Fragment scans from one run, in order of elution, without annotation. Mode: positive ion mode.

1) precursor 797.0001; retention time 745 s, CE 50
959.7392 <68%>
4223.3652 <100%>

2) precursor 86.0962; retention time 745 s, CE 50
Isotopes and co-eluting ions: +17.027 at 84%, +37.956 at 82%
52.3402 <24%>
86.0964 <100%>

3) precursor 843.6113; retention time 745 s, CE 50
110.0712 <100%>
120.0801 <24%>
129.1026 <32%>
706.4634 <17%>

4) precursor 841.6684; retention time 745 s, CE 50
539.7917 <99%>
772.6212 <100%>

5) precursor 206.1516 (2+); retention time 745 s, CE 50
56.8133 <8%>
58.0651 <25%>
58.7562 <8%>
70.0651 <13%>
84.0808 <32%>
93.3546 <9%>
97.5425 <8%>
104.8059 <7%>
206.1519 <100%>
241.1552 <17%>
387.2140 <9%>

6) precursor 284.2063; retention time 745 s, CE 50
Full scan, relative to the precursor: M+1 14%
54.1429 <91%>
56.1280 <70%>
58.7424 <100%>
120.3520 <82%>
144.0740 <75%>

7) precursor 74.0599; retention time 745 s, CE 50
46.0651 <100%>
74.0600 <7%>

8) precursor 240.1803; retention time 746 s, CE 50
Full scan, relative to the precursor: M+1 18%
54.0276 <89%>
68.9991 <86%>
76.9826 <94%>
82.9774 <88%>
89.0597 <98%>
91.8573 <100%>
102.9530 <90%>
103.1233 <97%>
116.0473 <93%>
136.9769 <87%>
155.0577 <89%>
169.9919 <94%>
209.9366 <88%>
215.1922 <92%>

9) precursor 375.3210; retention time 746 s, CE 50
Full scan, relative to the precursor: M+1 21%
75.9833 <100%>
176.1107 <93%>
239.8989 <74%>
326.6960 <80%>

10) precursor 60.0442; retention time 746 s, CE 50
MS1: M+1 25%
42.0337 <2%>
42.4228 <1%>
42.8715 <1%>
43.0178 <38%>
60.0443 <100%>

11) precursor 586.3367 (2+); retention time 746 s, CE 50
129.1029 <57%>
141.1026 <56%>
185.1648 <56%>
222.9142 <58%>
297.2827 <51%>
436.7511 <100%>
467.5331 <55%>
540.1580 <54%>
611.8663 <53%>
1170.1284 <68%>

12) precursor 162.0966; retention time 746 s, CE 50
47.3739 <18%>
65.0717 <15%>
75.6575 <14%>
78.6914 <13%>
80.1231 <16%>
94.7723 <17%>
115.0879 <100%>

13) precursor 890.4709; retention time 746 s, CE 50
411.5680 <99%>
760.9321 <100%>

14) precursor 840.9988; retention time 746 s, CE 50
841.3960 <100%>
999.0062 <87%>
1275.2812 <64%>
3636.7417 <76%>

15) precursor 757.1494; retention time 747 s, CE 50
509.9206 <100%>

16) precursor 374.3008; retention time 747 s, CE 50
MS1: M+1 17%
75.6480 <100%>
126.0802 <96%>
164.4206 <78%>

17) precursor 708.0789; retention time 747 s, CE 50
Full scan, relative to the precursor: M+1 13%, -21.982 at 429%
84.9809 <93%>
118.9632 <99%>
204.0872 <98%>
312.9347 <96%>
420.4027 <100%>
549.2537 <100%>

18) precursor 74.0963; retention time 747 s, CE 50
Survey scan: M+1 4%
46.0651 <10%>
74.0964 <100%>

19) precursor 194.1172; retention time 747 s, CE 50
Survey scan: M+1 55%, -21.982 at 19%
58.0652 <25%>
107.0487 <16%>
135.0439 <100%>
156.8810 <7%>
194.1170 <49%>

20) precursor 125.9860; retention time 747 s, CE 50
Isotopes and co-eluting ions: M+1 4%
47.9415 <66%>
84.9594 <100%>
108.0443 <91%>

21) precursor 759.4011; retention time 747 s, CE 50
84.0803 <50%>
106.0443 <28%>
110.0715 <100%>
146.0537 <28%>
169.0943 <37%>
205.0300 <31%>
401.0755 <30%>
445.8685 <32%>

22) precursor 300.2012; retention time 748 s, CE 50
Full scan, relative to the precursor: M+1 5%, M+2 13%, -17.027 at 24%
71.5915 <100%>
93.0641 <98%>
133.1482 <94%>
134.2692 <99%>

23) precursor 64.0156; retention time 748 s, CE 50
40.8903 <89%>
41.8489 <88%>
44.2441 <99%>
48.2807 <80%>
51.1351 <79%>
52.6565 <85%>
53.7454 <82%>
55.0058 <80%>
56.0950 <100%>
58.8768 <86%>
61.1387 <79%>
61.5141 <86%>
61.9369 <78%>
62.1484 <85%>

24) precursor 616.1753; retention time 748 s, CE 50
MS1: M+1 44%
264.8674 <15%>
324.3783 <15%>
363.0300 <16%>
497.1413 <41%>
498.1512 <69%>
557.1658 <63%>
616.1754 <100%>

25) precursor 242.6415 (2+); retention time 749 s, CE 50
58.0651 <63%>
67.0542 <21%>
74.0233 <16%>
84.0807 <100%>
88.0392 <67%>
134.0446 <23%>
153.6123 <30%>
185.1290 <20%>
240.1706 <61%>
242.6421 <38%>
306.2177 <36%>
334.2115 <14%>
351.2386 <17%>
369.2479 <22%>

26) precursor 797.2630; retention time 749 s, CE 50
447.6957 <100%>

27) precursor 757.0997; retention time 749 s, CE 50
84.0810 <53%>
86.0963 <49%>
110.0712 <100%>
120.0806 <33%>
129.1030 <47%>
230.9825 <34%>
370.0660 <27%>

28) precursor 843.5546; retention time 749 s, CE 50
110.0713 <100%>
120.0813 <23%>
129.1028 <30%>
137.0766 <21%>
225.1118 <19%>
251.1162 <19%>

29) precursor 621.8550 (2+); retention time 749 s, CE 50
139.5048 <92%>
174.7365 <100%>
586.9152 <92%>
624.1337 <96%>
1015.3246 <96%>

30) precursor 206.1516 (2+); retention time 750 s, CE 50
50.8424 <16%>
58.0652 <43%>
58.3456 <17%>
59.6895 <17%>
73.9303 <16%>
84.0807 <36%>
206.1523 <100%>
241.1545 <32%>

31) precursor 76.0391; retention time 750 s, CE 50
50.8598 <89%>
52.9876 <87%>
62.1598 <100%>
64.9266 <90%>

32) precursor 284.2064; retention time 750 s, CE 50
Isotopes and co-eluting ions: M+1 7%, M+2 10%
140.9074 <90%>
252.7924 <100%>

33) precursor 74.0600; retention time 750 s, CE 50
46.0651 <100%>
74.0601 <5%>

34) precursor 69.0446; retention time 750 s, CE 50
44.7344 <11%>
47.5605 <11%>
52.9297 <11%>
69.0447 <100%>

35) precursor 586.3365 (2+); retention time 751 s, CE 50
123.1361 <70%>
228.4276 <100%>
392.4696 <94%>
397.1715 <68%>
730.4349 <96%>

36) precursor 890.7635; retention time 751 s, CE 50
433.2852 <86%>
490.4582 <100%>
557.9749 <88%>

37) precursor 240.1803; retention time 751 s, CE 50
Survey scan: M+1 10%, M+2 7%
54.2903 <85%>
108.5386 <95%>
112.1024 <87%>
121.5199 <100%>

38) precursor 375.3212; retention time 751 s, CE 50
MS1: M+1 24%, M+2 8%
64.8222 <94%>
75.9423 <100%>
78.3264 <92%>
90.3573 <94%>

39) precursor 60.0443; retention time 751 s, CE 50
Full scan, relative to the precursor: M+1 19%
40.4092 <1%>
42.0338 <2%>
43.0178 <36%>
60.0443 <100%>

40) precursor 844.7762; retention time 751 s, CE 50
107.9721 <53%>
110.0712 <100%>
125.9551 <52%>
129.1031 <64%>
163.1397 <57%>
239.0951 <66%>
516.0051 <58%>

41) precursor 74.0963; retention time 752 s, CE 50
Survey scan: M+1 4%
46.0651 <11%>
74.0964 <100%>

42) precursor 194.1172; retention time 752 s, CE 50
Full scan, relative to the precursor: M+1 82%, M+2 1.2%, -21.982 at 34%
58.0652 <30%>
107.0497 <9%>
135.0439 <100%>
146.1062 <7%>
194.1175 <53%>

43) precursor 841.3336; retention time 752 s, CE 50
768.0084 <100%>

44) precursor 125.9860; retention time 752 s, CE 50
54.0248 <50%>
64.0827 <45%>
80.0498 <56%>
84.9596 <100%>

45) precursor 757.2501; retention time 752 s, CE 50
84.0805 <93%>
110.0714 <100%>
333.0110 <53%>
394.4490 <59%>
484.2073 <57%>

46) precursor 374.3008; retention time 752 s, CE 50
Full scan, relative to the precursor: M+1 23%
50.2317 <86%>
72.9443 <87%>
94.2611 <100%>
94.2727 <81%>
135.5651 <77%>
153.3814 <82%>
280.4835 <75%>

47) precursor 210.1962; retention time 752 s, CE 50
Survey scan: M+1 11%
104.0819 <91%>
121.1175 <79%>
139.1230 <98%>
151.0385 <100%>
178.0235 <95%>

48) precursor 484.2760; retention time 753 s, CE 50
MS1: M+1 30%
55.9825 <25%>
58.0652 <85%>
84.0808 <80%>
205.2197 <24%>
448.4814 <24%>
484.2791 <100%>

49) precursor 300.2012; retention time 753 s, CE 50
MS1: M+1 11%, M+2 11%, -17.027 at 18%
75.7754 <95%>
77.6528 <100%>
142.4170 <96%>

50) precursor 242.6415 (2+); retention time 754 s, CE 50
58.0651 <45%>
60.3382 <16%>
67.0543 <29%>
74.0237 <18%>
84.0807 <100%>
88.0392 <61%>
153.6129 <18%>
165.3927 <15%>
240.1713 <57%>
285.9108 <15%>
306.2180 <46%>
323.7865 <15%>
369.2534 <22%>
433.0134 <16%>

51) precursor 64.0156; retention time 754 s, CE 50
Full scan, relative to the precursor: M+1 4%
44.6140 <100%>

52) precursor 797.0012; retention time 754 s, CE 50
797.0773 <100%>
1896.0613 <91%>

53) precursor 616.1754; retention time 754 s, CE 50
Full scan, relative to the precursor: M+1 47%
135.0775 <16%>
497.1404 <53%>
498.1499 <100%>
557.1658 <52%>
616.1793 <77%>

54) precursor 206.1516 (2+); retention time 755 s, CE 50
52.8163 <19%>
58.0651 <33%>
60.0807 <25%>
70.0652 <25%>
79.2367 <17%>
83.2538 <17%>
84.0808 <23%>
110.8470 <18%>
112.1169 <16%>
206.1526 <100%>

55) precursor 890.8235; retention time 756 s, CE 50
536.2803 <100%>

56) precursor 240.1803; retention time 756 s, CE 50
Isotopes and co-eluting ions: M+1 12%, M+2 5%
52.9003 <99%>
106.3201 <100%>
140.9521 <91%>
183.9430 <80%>

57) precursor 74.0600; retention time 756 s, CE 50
46.0651 <100%>
74.0604 <7%>

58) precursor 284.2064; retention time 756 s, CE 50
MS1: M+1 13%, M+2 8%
59.3492 <85%>
190.3457 <82%>
251.5044 <100%>

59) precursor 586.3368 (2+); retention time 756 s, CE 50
211.6416 <92%>
228.4236 <79%>
379.1669 <78%>
470.6616 <100%>
680.1787 <82%>

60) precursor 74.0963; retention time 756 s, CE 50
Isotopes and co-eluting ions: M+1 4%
46.0651 <11%>
74.0964 <100%>

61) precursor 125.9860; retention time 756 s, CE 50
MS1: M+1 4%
52.2326 <54%>
84.9594 <78%>
108.0444 <100%>

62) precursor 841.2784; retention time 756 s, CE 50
867.0381 <91%>
902.4551 <77%>
1054.5940 <100%>
1168.6123 <87%>
2378.5857 <76%>
2644.7935 <80%>
2843.2815 <83%>

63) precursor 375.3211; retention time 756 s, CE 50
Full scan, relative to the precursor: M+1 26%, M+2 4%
56.2904 <90%>
67.0361 <95%>
73.1194 <100%>
87.8824 <91%>
136.2653 <85%>
367.6252 <95%>

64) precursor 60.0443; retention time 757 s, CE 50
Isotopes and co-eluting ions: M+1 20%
42.0336 <2%>
43.0178 <35%>
60.0443 <100%>

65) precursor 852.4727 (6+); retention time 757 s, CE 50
355.6729 <70%>
755.6644 <73%>
1028.5815 <88%>
1916.5338 <81%>
3253.0215 <100%>

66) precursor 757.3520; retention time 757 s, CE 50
84.0808 <61%>
86.0965 <25%>
110.0711 <100%>
120.0816 <21%>

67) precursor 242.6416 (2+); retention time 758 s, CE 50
52.1776 <59%>
52.5966 <48%>
58.0653 <78%>
78.5809 <48%>
84.0806 <100%>
123.8571 <70%>
237.7768 <51%>
240.1703 <59%>
259.6464 <51%>
296.1372 <48%>
326.6801 <52%>

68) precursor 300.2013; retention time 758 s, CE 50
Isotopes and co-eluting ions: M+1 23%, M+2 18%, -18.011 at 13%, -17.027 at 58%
62.7420 <91%>
161.4972 <100%>
203.7873 <98%>

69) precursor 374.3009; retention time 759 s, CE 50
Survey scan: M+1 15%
58.5825 <75%>
65.6803 <85%>
128.2603 <69%>
189.4285 <71%>
228.4224 <100%>
256.2951 <67%>

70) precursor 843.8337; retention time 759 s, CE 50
110.0712 <100%>
120.0813 <40%>
129.1025 <30%>
228.4189 <12%>

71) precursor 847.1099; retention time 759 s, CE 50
110.0715 <100%>
311.1502 <35%>
450.3364 <36%>
730.0384 <43%>

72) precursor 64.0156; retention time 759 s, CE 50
41.5720 <86%>
49.7500 <94%>
51.7811 <92%>
60.5557 <100%>

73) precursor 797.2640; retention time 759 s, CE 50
749.4436 <100%>

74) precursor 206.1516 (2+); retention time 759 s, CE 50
58.0653 <24%>
84.0812 <22%>
88.6103 <16%>
150.7978 <16%>
206.1519 <100%>
228.4231 <26%>
241.1559 <19%>
308.3680 <17%>

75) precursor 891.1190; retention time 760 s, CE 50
503.5659 <88%>
767.4493 <100%>
836.9857 <99%>

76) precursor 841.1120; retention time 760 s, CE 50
441.1989 <91%>
448.0072 <100%>
767.4457 <97%>

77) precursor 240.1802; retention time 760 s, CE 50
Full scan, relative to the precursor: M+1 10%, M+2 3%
56.5864 <89%>
59.3630 <86%>
133.9732 <100%>
145.8547 <89%>

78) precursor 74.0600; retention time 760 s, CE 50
46.0651 <100%>
74.0600 <5%>

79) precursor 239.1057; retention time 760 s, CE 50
53.0286 <32%>
89.0598 <100%>
107.7797 <27%>
143.4508 <29%>
154.7444 <27%>
239.1074 <54%>

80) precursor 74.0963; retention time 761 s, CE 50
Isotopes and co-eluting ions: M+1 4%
46.0651 <11%>
74.0964 <100%>

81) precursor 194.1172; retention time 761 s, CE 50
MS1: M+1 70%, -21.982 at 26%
58.0652 <32%>
107.0496 <27%>
111.0921 <8%>
135.0438 <100%>
194.1177 <58%>

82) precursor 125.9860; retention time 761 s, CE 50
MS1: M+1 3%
42.7307 <81%>
47.4875 <72%>
48.6233 <67%>
52.6088 <83%>
58.1080 <64%>
67.9781 <61%>
84.9596 <78%>
108.0449 <100%>
120.3576 <65%>

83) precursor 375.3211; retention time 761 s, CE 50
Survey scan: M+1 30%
68.3185 <96%>
136.5920 <100%>

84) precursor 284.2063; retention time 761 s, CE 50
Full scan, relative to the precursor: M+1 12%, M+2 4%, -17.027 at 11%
95.1633 <66%>
95.2774 <57%>
124.6285 <59%>
228.4267 <100%>

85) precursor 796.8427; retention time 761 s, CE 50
796.9692 <83%>
5214.8501 <100%>

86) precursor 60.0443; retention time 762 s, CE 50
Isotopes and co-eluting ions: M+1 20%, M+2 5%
42.0338 <3%>
43.0178 <34%>
46.9809 <1%>
51.6689 <1%>
54.9328 <1%>
60.0443 <100%>

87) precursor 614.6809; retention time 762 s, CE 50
119.9139 <80%>
135.8974 <90%>
160.9047 <100%>
233.2471 <81%>
284.1736 <88%>
382.3536 <92%>

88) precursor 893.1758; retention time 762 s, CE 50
110.0711 <100%>
120.0807 <26%>
129.1025 <31%>

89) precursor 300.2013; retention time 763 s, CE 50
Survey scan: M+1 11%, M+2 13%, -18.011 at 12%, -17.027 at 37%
73.9548 <75%>
184.0691 <74%>
251.9479 <85%>
287.3005 <100%>

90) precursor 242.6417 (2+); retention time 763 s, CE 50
58.0651 <100%>
59.0868 <84%>
59.6116 <94%>
72.4624 <98%>
84.0802 <98%>
92.4750 <85%>
446.5953 <98%>
451.5063 <95%>

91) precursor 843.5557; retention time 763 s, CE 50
920.6553 <62%>
1835.8920 <58%>
5203.7178 <100%>

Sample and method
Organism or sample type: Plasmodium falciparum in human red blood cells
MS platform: Thermo Orbitrap Exploris 240
Time: 12 h
Strain: PfD7-GFP
Material: red blood cells
Health: infected
Dose: 41 µM
This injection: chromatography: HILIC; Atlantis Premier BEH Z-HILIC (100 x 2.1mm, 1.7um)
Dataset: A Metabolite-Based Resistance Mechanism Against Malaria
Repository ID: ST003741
